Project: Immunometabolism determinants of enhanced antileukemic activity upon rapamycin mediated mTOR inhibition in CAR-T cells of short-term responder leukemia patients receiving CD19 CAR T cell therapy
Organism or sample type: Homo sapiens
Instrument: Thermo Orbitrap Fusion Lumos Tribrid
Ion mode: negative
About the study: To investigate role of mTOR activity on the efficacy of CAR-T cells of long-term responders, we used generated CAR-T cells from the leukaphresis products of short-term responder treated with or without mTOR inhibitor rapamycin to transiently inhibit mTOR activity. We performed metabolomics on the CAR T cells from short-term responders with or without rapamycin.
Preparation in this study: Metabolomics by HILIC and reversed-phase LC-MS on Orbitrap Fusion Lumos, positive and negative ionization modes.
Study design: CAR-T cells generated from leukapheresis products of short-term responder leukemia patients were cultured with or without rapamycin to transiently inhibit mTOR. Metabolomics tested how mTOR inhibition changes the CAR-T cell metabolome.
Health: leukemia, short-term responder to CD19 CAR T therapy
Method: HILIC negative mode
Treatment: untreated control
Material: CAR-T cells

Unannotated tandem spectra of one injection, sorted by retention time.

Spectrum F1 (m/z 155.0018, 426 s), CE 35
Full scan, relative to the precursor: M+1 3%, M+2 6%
strong (>30%): 59.0136

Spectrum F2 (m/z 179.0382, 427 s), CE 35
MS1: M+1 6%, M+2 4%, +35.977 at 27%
strong (>30%): 59.0136

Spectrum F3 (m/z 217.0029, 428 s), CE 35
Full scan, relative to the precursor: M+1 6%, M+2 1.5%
strong (>30%): 59.0136
medium (5-30%): 174.9921
weak (<5%): 61.9881

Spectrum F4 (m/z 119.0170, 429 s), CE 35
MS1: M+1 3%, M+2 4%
strong (>30%): 59.0136

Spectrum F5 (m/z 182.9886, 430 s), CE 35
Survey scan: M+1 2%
strong (>30%): 68.9955 112.9853

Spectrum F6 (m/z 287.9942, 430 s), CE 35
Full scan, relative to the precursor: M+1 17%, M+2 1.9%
strong (>30%): 59.0136
medium (5-30%): 60.0169

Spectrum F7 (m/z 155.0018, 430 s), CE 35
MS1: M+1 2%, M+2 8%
strong (>30%): 59.0136

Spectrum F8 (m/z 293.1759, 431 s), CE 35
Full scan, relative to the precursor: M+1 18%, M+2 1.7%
strong (>30%): 136.0890 193.1594 220.1465 221.1543 236.1050
medium (5-30%): 59.0136 61.9881 71.0136 96.9598 177.0918 192.1151 249.1858 293.1762
weak (<5%): 205.1228

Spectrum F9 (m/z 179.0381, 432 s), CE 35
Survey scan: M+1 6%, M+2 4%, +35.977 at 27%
strong (>30%): 59.0136

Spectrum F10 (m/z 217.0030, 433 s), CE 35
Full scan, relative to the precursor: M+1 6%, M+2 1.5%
strong (>30%): 59.0136
medium (5-30%): 174.9921
weak (<5%): 61.9881

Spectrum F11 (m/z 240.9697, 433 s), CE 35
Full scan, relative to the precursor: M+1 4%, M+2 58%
strong (>30%): 59.0136
medium (5-30%): 61.9880

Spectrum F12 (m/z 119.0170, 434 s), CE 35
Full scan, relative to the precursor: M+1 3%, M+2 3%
strong (>30%): 59.0136

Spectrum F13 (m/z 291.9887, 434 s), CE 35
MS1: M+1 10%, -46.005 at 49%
strong (>30%): 59.0136
medium (5-30%): 61.9881 79.9571 136.0891 172.9538 193.1594
weak (<5%): 98.0245 130.9433 207.9671

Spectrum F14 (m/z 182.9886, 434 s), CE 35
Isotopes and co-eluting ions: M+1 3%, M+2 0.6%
strong (>30%): 68.9955 112.9853
weak (<5%): 40.0189

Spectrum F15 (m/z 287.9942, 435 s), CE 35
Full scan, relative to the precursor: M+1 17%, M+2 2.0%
strong (>30%): 59.0136
weak (<5%): 143.9517 203.9727

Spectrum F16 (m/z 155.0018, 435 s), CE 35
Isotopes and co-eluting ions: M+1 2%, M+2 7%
strong (>30%): 59.0136

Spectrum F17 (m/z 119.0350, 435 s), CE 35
strong (>30%): 59.0136

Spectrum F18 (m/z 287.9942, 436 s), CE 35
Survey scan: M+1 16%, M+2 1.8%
strong (>30%): 59.0136
medium (5-30%): 60.0169

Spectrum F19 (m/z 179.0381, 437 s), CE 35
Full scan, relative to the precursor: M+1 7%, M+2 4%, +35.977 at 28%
strong (>30%): 59.0136
weak (<5%): 92.0264

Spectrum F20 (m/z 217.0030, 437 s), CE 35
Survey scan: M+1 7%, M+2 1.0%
strong (>30%): 59.0136
medium (5-30%): 174.9920
weak (<5%): 61.9881

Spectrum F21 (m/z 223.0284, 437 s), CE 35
strong (>30%): 59.0136 61.9881 74.9905 93.0010 149.0092 223.0278
medium (5-30%): 42.9993 59.9670 100.9333 119.9512 123.9019 125.8993
weak (<5%): 96.9598 141.0167

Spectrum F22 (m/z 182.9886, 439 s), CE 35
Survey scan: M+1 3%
strong (>30%): 68.9955 112.9853
weak (<5%): 61.9881

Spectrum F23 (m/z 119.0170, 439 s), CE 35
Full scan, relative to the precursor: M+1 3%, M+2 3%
strong (>30%): 59.0136

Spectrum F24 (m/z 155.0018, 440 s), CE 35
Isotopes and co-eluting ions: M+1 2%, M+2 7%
strong (>30%): 59.0136

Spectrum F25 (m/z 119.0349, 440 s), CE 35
strong (>30%): 59.0136

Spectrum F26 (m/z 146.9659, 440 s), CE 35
strong (>30%): 61.9880
weak (<5%): 57.9753

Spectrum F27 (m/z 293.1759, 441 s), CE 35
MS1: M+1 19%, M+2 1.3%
strong (>30%): 136.0890 193.1593 220.1465 221.1543 236.1050
medium (5-30%): 59.0136 61.9881 71.0136 96.9598 177.0917 192.1152 249.1855 293.1761
weak (<5%): 205.1230

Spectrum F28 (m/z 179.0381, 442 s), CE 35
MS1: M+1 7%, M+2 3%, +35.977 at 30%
strong (>30%): 59.0136
weak (<5%): 92.0264

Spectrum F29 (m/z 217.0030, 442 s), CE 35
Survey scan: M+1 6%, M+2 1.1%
strong (>30%): 59.0136
medium (5-30%): 174.9922
weak (<5%): 61.9881

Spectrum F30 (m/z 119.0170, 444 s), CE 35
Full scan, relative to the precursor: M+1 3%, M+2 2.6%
strong (>30%): 59.0136

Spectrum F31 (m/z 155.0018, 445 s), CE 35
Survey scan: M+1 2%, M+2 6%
strong (>30%): 59.0136

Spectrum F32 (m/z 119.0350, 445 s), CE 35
strong (>30%): 59.0136

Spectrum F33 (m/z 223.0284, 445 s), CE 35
strong (>30%): 59.0136 61.9881 74.9905 93.0011 223.0279
medium (5-30%): 42.9994 100.9333 119.9513 123.9020 125.8997 149.0092
weak (<5%): 59.9671 143.8831 206.9972

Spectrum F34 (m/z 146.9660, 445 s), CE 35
strong (>30%): 61.9881
weak (<5%): 57.9754

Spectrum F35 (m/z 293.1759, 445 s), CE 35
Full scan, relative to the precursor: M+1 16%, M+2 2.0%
strong (>30%): 136.0890 193.1594 220.1465 221.1543 236.1050
medium (5-30%): 59.0136 61.9881 71.0136 96.9599 177.0917 192.1152 205.1231 249.1856 293.1762

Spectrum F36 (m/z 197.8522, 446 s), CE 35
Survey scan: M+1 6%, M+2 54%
strong (>30%): 59.0136 61.9881
weak (<5%): 41.9982 60.0169 119.0167

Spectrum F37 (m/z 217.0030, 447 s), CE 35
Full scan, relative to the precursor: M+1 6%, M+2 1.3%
strong (>30%): 59.0136
medium (5-30%): 174.9921
weak (<5%): 61.9881

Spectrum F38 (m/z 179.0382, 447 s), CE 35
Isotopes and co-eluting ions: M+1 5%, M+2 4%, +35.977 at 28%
strong (>30%): 59.0136

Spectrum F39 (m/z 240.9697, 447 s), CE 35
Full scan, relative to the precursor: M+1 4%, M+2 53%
strong (>30%): 59.0136
medium (5-30%): 61.9881

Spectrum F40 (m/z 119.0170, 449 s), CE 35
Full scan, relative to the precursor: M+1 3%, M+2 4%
strong (>30%): 59.0136

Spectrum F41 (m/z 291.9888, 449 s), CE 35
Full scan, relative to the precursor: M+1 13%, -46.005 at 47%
strong (>30%): 59.0136
medium (5-30%): 61.9881 130.9434 172.9539 193.1594
weak (<5%): 98.0245 136.0890 187.9773 207.9671

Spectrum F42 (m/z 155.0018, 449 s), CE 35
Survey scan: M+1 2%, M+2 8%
strong (>30%): 59.0136

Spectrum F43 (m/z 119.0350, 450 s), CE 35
strong (>30%): 59.0135

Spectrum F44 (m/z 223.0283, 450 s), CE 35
strong (>30%): 59.0136 61.9881 74.9905 93.0011 223.0280
medium (5-30%): 42.9994 100.9333 119.9513 123.9018 149.0092
weak (<5%): 114.9493 125.8994 141.0165

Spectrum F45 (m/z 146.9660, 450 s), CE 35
strong (>30%): 61.9881

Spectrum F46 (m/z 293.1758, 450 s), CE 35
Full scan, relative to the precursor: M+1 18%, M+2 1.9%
strong (>30%): 136.0892 193.1596 220.1466 221.1545 236.1052
medium (5-30%): 59.0137 61.9883 71.0138 96.9601 177.0922 192.1154 205.1232 249.1855 293.1757

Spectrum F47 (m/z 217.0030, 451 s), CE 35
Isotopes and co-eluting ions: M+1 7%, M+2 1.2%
strong (>30%): 59.0136
medium (5-30%): 174.9921
weak (<5%): 61.9881

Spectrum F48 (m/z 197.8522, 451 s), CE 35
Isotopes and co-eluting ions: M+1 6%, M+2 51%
strong (>30%): 59.0136 61.9881
weak (<5%): 41.9982 119.0167

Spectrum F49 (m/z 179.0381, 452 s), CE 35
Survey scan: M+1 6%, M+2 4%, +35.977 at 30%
strong (>30%): 59.0136

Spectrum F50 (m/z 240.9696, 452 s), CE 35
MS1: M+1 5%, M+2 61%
strong (>30%): 59.0136
medium (5-30%): 61.9881

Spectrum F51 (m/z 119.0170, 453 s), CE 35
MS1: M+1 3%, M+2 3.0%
strong (>30%): 59.0136

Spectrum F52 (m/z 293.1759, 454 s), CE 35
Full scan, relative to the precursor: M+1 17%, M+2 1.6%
strong (>30%): 136.0891 193.1595 220.1465 221.1544 236.1051
medium (5-30%): 59.0137 61.9882 71.0137 96.9599 177.0920 192.1152 205.1231 249.1857 293.1758

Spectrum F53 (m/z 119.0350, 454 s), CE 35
strong (>30%): 59.0136

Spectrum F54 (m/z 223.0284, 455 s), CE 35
strong (>30%): 59.0136 61.9881 74.9905 93.0010 223.0280
medium (5-30%): 42.9993 59.9670 100.9336 119.9516 123.9018 149.0092
weak (<5%): 71.9697 99.9721 206.9968

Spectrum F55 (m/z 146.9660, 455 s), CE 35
strong (>30%): 61.9881

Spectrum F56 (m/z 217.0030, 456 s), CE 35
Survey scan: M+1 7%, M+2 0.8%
strong (>30%): 59.0136
medium (5-30%): 61.9881 174.9921

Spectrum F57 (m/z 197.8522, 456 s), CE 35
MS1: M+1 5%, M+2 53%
strong (>30%): 59.0136 61.9881
weak (<5%): 41.9982 119.0167

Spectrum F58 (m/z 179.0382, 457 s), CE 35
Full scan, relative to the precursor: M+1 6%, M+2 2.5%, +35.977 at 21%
strong (>30%): 59.0136

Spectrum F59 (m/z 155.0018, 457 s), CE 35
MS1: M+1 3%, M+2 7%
strong (>30%): 59.0136

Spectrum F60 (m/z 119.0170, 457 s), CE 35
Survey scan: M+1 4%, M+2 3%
strong (>30%): 59.0136

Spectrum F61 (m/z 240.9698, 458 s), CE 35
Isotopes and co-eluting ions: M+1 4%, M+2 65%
strong (>30%): 59.0136
medium (5-30%): 61.9881

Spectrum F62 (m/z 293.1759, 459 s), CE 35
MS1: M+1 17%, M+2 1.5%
strong (>30%): 136.0890 193.1593 220.1464 221.1542 236.1050
medium (5-30%): 59.0136 61.9881 71.0136 96.9598 177.0918 192.1151 205.1230 249.1852 293.1756

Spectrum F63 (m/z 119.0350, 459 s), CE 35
strong (>30%): 59.0136

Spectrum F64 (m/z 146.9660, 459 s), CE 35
strong (>30%): 61.9881
weak (<5%): 57.9754

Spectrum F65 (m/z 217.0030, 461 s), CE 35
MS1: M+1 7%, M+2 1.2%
strong (>30%): 59.0136
medium (5-30%): 61.9881 174.9921

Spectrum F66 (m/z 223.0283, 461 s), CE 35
strong (>30%): 59.0136 61.9881 74.9905 93.0010 149.0090 223.0279
medium (5-30%): 42.9994 100.9334 119.9516 123.9017
weak (<5%): 83.0930 108.9102 129.8728 165.1213

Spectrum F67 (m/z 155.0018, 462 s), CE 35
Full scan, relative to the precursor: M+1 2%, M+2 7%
strong (>30%): 59.0136

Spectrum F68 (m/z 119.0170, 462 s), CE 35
strong (>30%): 59.0136

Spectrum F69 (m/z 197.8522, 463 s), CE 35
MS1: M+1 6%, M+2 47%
strong (>30%): 59.0136 61.9881
weak (<5%): 41.9982

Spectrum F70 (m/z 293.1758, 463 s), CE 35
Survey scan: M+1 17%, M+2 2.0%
strong (>30%): 136.0890 193.1594 220.1466 221.1544 236.1051
medium (5-30%): 59.0135 61.9881 71.0136 96.9598 177.0918 192.1152 205.1231 249.1855 293.1771

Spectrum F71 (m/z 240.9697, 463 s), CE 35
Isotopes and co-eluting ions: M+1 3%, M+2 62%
strong (>30%): 59.0136
medium (5-30%): 61.9881
weak (<5%): 78.9588

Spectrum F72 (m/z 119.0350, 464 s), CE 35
strong (>30%): 59.0136

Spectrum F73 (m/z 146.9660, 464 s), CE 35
strong (>30%): 61.9881

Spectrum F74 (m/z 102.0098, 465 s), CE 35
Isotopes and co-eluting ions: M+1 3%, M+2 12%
strong (>30%): 41.9982
medium (5-30%): 59.0136

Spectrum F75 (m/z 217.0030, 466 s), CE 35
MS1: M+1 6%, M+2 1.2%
strong (>30%): 59.0136
medium (5-30%): 61.9881 174.9922

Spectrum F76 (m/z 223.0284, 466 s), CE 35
strong (>30%): 59.0136 61.9881 74.9905 93.0010 223.0280
medium (5-30%): 42.9994 100.9336 119.9512 123.9017 149.0092 206.9966
weak (<5%): 59.9670 87.0084 158.0933

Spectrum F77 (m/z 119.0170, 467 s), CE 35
strong (>30%): 59.0136

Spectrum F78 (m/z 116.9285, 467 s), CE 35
strong (>30%): 99.9254 116.9281
medium (5-30%): 59.0135
weak (<5%): 41.0029 71.0136

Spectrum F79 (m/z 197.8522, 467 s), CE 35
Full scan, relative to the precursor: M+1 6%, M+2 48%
strong (>30%): 59.0135 61.9881
weak (<5%): 41.9982 119.0167

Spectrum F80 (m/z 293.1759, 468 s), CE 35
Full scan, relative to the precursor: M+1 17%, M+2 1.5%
strong (>30%): 136.0890 193.1595 220.1466 221.1544 236.1050
medium (5-30%): 59.0136 61.9881 71.0136 96.9599 177.0917 192.1154 205.1231 249.1856 293.1759

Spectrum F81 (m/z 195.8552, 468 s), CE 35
strong (>30%): 61.9881
weak (<5%): 59.0136

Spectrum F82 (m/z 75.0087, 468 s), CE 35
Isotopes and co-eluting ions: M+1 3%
strong (>30%): 75.0085
medium (5-30%): 48.2820 54.3162 55.7950 58.0614 59.0173 60.5055

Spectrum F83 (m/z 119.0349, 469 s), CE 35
strong (>30%): 59.0136

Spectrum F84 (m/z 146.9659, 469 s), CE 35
strong (>30%): 61.9881

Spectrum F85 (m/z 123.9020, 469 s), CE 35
strong (>30%): 41.9982 61.9881 79.9572 123.9018
medium (5-30%): 40.0510 59.0136 80.9565

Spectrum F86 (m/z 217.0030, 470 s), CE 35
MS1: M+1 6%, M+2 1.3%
strong (>30%): 59.0136
medium (5-30%): 61.9881 174.9921

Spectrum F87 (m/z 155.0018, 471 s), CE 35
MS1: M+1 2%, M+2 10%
strong (>30%): 59.0136

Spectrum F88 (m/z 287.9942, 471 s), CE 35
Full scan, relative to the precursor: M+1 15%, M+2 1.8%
strong (>30%): 59.0136
weak (<5%): 143.9517 203.9728

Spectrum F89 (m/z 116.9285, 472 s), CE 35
strong (>30%): 99.9255 116.9283
medium (5-30%): 59.0136
weak (<5%): 41.0030 71.0136 75.0085

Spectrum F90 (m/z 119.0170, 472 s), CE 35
strong (>30%): 59.0136

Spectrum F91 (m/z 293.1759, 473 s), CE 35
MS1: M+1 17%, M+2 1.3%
strong (>30%): 136.0890 193.1595 220.1466 221.1544 236.1052
medium (5-30%): 61.9881 71.0136 96.9598 177.0918 192.1152 249.1855 293.1758
weak (<5%): 59.0136 205.1226
